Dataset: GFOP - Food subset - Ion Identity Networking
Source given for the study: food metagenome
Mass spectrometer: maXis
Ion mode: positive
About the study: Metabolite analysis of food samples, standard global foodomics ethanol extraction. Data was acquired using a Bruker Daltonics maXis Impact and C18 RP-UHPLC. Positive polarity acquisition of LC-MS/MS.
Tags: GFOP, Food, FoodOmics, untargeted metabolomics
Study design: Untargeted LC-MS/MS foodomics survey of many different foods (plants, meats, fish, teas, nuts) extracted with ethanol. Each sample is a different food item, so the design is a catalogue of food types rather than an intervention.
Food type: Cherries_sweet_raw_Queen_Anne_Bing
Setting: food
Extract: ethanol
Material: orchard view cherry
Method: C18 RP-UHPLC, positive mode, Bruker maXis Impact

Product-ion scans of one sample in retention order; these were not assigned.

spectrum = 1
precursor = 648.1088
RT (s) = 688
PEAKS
175.136(4)
313.202(4)
371.245(4)
380.250(5)
389.252(4)
409.260(5)
429.289(4)
438.284(9)
447.293(8)
467.305(5)
505.335(6)
563.385(4)
621.418(7)
648.105(100)

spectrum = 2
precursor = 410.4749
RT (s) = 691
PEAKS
205.065(6)
231.087(4)
410.473(100)

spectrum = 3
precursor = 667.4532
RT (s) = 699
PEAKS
87.046(5)
175.134(7)
205.068(6)
365.102(4)
389.256(6)
394.245(5)
409.265(5)
417.241(4)
447.290(4)
452.287(7)
505.331(7)
563.378(4)
649.423(4)
667.450(100)

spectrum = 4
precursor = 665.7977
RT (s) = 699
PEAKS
186.126(98)
203.053(52)
389.258(56)
409.263(60)
417.235(52)
423.282(56)
438.784(54)
467.812(59)
496.331(100)
591.371(52)
621.431(54)
622.040(98)
649.414(52)
651.441(68)

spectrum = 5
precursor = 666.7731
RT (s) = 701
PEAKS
87.045(10)
313.200(9)
380.254(10)
389.254(12)
417.246(10)
438.290(10)
447.291(12)
467.314(15)
481.309(11)
496.342(19)
505.336(10)
534.338(10)
649.404(13)
666.775(100)

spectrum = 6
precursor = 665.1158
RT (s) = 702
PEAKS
136.062(65)
256.913(56)
380.244(67)
409.264(69)
423.267(54)
438.292(74)
447.298(100)
452.283(60)
467.308(52)
467.819(53)
475.293(63)
505.337(92)
563.376(83)
621.421(66)

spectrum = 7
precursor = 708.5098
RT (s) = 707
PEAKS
203.053(13)
205.073(6)
439.202(12)
495.267(60)
496.272(29)
551.330(88)
552.336(36)
553.332(8)
607.393(98)
608.398(52)
609.398(9)
663.456(100)
664.460(42)
665.460(13)

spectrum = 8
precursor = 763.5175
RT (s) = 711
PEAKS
101.048(6)
101.071(100)
102.073(10)
120.966(5)
164.010(7)
621.493(8)
719.466(10)

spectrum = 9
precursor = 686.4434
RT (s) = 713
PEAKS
87.045(4)
203.051(4)
394.243(5)
423.767(4)
452.282(4)
481.313(4)
510.328(3)
533.329(5)
591.377(5)
670.779(3)
671.104(5)
671.464(3)
683.424(4)
686.448(100)

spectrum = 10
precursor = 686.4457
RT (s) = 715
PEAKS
157.123(6)
203.053(5)
423.764(5)
447.293(4)
475.292(4)
481.306(4)
510.328(5)
533.330(7)
621.425(5)
649.416(7)
670.781(4)
671.126(7)
671.450(8)
686.451(100)

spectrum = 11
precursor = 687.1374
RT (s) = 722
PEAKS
157.103(4)
186.127(5)
380.248(4)
409.270(5)
438.287(5)
447.300(5)
467.306(4)
496.342(4)
505.340(5)
621.424(4)
679.459(7)
680.466(4)
685.438(39)
687.135(100)

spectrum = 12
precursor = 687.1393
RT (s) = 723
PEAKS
157.104(3)
203.053(4)
205.069(3)
380.248(6)
389.251(7)
409.260(3)
438.290(5)
447.294(6)
467.807(3)
505.337(7)
563.376(4)
621.418(3)
685.435(44)
687.135(100)
